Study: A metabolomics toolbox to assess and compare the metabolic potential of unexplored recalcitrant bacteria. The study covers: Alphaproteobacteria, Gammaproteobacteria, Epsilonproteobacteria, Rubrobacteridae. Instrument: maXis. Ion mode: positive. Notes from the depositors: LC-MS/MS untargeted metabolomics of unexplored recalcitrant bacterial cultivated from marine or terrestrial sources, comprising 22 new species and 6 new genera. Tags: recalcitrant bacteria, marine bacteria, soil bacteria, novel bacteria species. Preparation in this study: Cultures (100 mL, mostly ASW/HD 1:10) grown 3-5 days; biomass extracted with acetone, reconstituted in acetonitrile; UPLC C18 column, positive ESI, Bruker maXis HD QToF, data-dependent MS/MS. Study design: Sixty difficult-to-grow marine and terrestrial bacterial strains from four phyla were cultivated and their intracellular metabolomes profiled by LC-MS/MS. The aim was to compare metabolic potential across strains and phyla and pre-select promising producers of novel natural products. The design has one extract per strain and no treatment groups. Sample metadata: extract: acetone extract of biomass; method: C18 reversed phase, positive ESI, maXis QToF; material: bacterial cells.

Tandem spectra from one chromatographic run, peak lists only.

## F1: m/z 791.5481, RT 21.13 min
strong (>30%): 791.5483
weak (<5%): 789.5284 226.9510

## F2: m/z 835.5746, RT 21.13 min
strong (>30%): 835.5742
medium (5-30%): 430.9123 362.9272 226.9517 90.9767
weak (<5%): 294.9394 158.9645

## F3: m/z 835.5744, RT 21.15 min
strong (>30%): 835.5751
medium (5-30%): 430.9148 362.9270 226.9521 90.9767
weak (<5%): 294.9400 158.9645

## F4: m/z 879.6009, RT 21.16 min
strong (>30%): 879.6024
medium (5-30%): 90.9767
weak (<5%): 877.5867 810.6664 226.9519

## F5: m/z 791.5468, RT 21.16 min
strong (>30%): 791.5496
weak (<5%): 789.5173 226.9517 90.9769

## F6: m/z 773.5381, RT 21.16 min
strong (>30%): 773.5383 226.9519
medium (5-30%): 637.4083 362.9277 90.9769

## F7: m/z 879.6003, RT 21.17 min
strong (>30%): 879.6015
medium (5-30%): 226.9524
weak (<5%): 877.5882 810.6663 809.6685 90.9767

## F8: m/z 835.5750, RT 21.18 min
strong (>30%): 835.5745
medium (5-30%): 430.9151 362.9270 226.9514 90.9770
weak (<5%): 833.5495 294.9394 158.9645

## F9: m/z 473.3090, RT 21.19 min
strong (>30%): 473.3091
medium (5-30%): 200.9523

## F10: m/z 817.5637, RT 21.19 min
strong (>30%): 817.5640
weak (<5%): 226.9517

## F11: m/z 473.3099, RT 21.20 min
strong (>30%): 473.3079
medium (5-30%): 200.9520

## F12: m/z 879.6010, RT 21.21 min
strong (>30%): 879.6022
medium (5-30%): 226.9523 90.9769
weak (<5%): 877.5762 809.6649

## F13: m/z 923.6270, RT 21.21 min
strong (>30%): 923.6270
medium (5-30%): 226.9506 90.9762

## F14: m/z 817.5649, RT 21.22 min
strong (>30%): 817.5629
medium (5-30%): 226.9516
weak (<5%): 90.9763

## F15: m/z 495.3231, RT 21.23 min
strong (>30%): 495.3214
medium (5-30%): 226.9522 90.9768
weak (<5%): 158.9641

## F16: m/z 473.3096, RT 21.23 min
strong (>30%): 473.3088
medium (5-30%): 200.9531

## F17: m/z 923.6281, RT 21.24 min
strong (>30%): 923.6267
medium (5-30%): 921.6041 226.9518 90.9769

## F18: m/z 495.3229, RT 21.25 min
strong (>30%): 495.3220
medium (5-30%): 226.9524 90.9771
weak (<5%): 311.2959 158.9646

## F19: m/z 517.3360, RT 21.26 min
strong (>30%): 517.3355
weak (<5%): 311.2952 226.9515

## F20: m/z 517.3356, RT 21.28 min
strong (>30%): 517.3350
weak (<5%): 311.2941 226.9511

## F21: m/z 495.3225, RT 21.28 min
strong (>30%): 495.3213
medium (5-30%): 226.9515 90.9768
weak (<5%): 311.2952 158.9644

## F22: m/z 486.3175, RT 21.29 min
strong (>30%): 486.3168
weak (<5%): 226.9521 216.9221

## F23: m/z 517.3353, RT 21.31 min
strong (>30%): 517.3342
medium (5-30%): 226.9513
weak (<5%): 311.2944 242.9266

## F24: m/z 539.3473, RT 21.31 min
strong (>30%): 539.3479
medium (5-30%): 265.9627 200.9523
weak (<5%): 311.2950 226.9494

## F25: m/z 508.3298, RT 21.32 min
strong (>30%): 508.3286

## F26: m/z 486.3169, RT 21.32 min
strong (>30%): 486.3159
medium (5-30%): 226.9522

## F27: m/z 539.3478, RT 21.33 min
strong (>30%): 539.3483
medium (5-30%): 200.9523
weak (<5%): 508.3318 311.2950 265.9633 129.9876

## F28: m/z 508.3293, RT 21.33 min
strong (>30%): 508.3294

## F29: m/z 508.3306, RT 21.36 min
strong (>30%): 508.8300 508.3291

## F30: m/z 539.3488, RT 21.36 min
strong (>30%): 539.3476
medium (5-30%): 265.9629 226.9514 200.9524
weak (<5%): 311.2940 90.9767

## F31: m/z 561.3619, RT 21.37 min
strong (>30%): 561.3606
weak (<5%): 530.3403

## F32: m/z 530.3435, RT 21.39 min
strong (>30%): 530.3425
medium (5-30%): 256.9635 226.9509
weak (<5%): 120.9870

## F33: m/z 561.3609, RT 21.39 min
strong (>30%): 561.3605
medium (5-30%): 530.3451
weak (<5%): 311.2959

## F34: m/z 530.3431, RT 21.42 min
strong (>30%): 530.3427
medium (5-30%): 256.9626 226.9520
weak (<5%): 158.9646

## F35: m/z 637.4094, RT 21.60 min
strong (>30%): 637.4087 226.9520
medium (5-30%): 362.9260 158.9644 90.9770

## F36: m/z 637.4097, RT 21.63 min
strong (>30%): 637.4077 226.9521
medium (5-30%): 227.9549 90.9772
weak (<5%): 379.1912 362.9277 158.9643 62.9821

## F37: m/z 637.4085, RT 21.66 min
strong (>30%): 637.4074 226.9517
medium (5-30%): 379.1881 362.9269 90.9767

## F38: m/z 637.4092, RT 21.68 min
strong (>30%): 637.4081 226.9512
medium (5-30%): 158.9630 90.9770
weak (<5%): 379.1884

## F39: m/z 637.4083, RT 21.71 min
strong (>30%): 637.4078 226.9515
medium (5-30%): 379.1899 90.9769

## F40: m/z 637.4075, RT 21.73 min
strong (>30%): 637.4080 226.9515
medium (5-30%): 90.9769
weak (<5%): 379.1885 362.9270

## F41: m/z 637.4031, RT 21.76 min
strong (>30%): 637.4088 226.9517
medium (5-30%): 379.1895 158.9637 90.9770
weak (<5%): 362.9282

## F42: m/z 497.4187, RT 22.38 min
strong (>30%): 497.4178 226.9518 158.9645 90.9771
medium (5-30%): 495.4047

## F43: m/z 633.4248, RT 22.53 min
strong (>30%): 633.4255 226.9514 90.9768
medium (5-30%): 430.9147 362.9267 294.9396 158.9642

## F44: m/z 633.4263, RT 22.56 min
strong (>30%): 633.4248 226.9520
medium (5-30%): 362.9259 294.9391 158.9646 90.9768
weak (<5%): 430.9124

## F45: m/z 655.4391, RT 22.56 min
strong (>30%): 655.4384
medium (5-30%): 654.9321 654.4311

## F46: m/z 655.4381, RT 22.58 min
strong (>30%): 655.4380
medium (5-30%): 654.4323
weak (<5%): 654.9304

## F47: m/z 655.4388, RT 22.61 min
strong (>30%): 655.4375
medium (5-30%): 654.9332 654.4328

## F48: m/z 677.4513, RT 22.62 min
strong (>30%): 677.4500
weak (<5%): 226.9516

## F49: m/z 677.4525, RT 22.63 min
strong (>30%): 677.4520
medium (5-30%): 676.4422
weak (<5%): 676.9449

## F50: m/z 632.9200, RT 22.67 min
strong (>30%): 632.9207 226.9521
medium (5-30%): 362.9269 294.9387 227.9550 158.9652 90.9769

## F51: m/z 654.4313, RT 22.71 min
strong (>30%): 654.4313

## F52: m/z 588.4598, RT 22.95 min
strong (>30%): 588.4597
medium (5-30%): 348.2533

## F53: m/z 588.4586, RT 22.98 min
strong (>30%): 588.4600

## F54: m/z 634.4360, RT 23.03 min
strong (>30%): 634.4327 226.9518 90.9768
medium (5-30%): 632.9196 632.4131 430.9122 362.9272 294.9402 158.9636

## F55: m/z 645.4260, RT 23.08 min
strong (>30%): 645.4272
weak (<5%): 643.9412

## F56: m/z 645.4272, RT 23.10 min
strong (>30%): 645.4280
medium (5-30%): 643.4376
weak (<5%): 612.4202

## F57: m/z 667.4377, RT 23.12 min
strong (>30%): 667.4387
medium (5-30%): 634.4312
weak (<5%): 665.4471 226.9512

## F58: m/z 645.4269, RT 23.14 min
strong (>30%): 645.4255
medium (5-30%): 643.4337 612.4216

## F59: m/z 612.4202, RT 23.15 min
strong (>30%): 612.4186
weak (<5%): 610.9058 610.4010

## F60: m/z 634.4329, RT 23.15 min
strong (>30%): 634.4324 226.9513
medium (5-30%): 632.4178 362.9266 90.9769
weak (<5%): 632.9186 294.9391 158.9652
